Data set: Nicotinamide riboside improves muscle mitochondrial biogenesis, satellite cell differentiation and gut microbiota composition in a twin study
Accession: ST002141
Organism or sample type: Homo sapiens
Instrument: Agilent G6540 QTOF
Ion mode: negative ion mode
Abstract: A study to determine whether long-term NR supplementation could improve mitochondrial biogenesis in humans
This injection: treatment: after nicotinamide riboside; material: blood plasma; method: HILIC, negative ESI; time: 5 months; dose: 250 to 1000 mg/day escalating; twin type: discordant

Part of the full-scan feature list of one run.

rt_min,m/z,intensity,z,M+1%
11.92,292.989,1.7e3,-,-
11.92,566.996,1.6e3,-,-
11.94,466.997,1.7e3,-,-
11.94,544.997,1.6e3,-,-
11.97,597.000,1.7e3,-,-
11.97,478.994,1.5e3,-,-
11.98,606.998,1.5e3,-,-
12.00,630.999,1.8e3,-,-
12.00,516.996,1.7e3,-,-
12.00,581.001,1.6e3,-,-
12.01,400.996,1.5e3,-,-
12.02,458.993,1.9e3,-,-
12.04,244.988,2.1e3,-,-
12.04,384.995,1.8e3,-,-
12.04,354.992,1.7e3,-,-
12.05,322.995,1.7e3,-,-
12.05,250.995,1.6e3,-,-
12.05,589.001,1.5e3,-,-
12.05,280.988,1.5e3,-,-
12.06,488.995,1.9e3,-,-
12.08,230.989,1.5e3,-,-
12.10,492.996,1.7e3,-,-
12.10,513.003,1.7e3,-,-
12.10,466.994,1.6e3,-,-
12.12,663.000,1.7e3,-,-
12.12,348.996,1.7e3,-,-
12.13,582.998,1.7e3,-,-
12.15,498.997,1.8e3,-,-
12.15,540.990,1.6e3,-,-
12.16,356.993,2.0e3,-,-
12.16,444.994,1.7e3,-,-
12.17,450.993,2.1e3,-,-
12.17,538.997,1.8e3,-,-
12.17,306.998,1.7e3,-,-
12.19,394.991,1.9e3,-,-
12.19,487.003,1.7e3,-,-
12.20,376.989,1.9e3,-,-
12.20,274.992,1.7e3,-,-
12.20,436.995,1.5e3,-,-
12.21,418.995,1.7e3,-,-
12.22,226.993,2.0e3,-,-
12.24,390.998,1.8e3,-,-
12.24,396.994,1.8e3,-,-
12.26,294.986,2.1e3,-,-
12.26,544.994,1.5e3,-,-
12.27,684.999,1.6e3,-,-
12.28,727.004,1.6e3,-,-
12.29,338.994,1.7e3,-,-
12.29,467.000,1.6e3,-,-
12.30,430.994,1.6e3,-,-
12.33,376.994,1.6e3,-,-
12.36,342.992,1.8e3,-,-
12.36,967.010,1.6e3,-,-
12.36,516.999,1.6e3,-,-
12.36,388.996,1.5e3,-,-
12.38,519.000,1.6e3,-,-
12.41,604.998,1.6e3,-,-
12.42,450.997,1.8e3,-,-
12.44,595.000,1.5e3,-,-
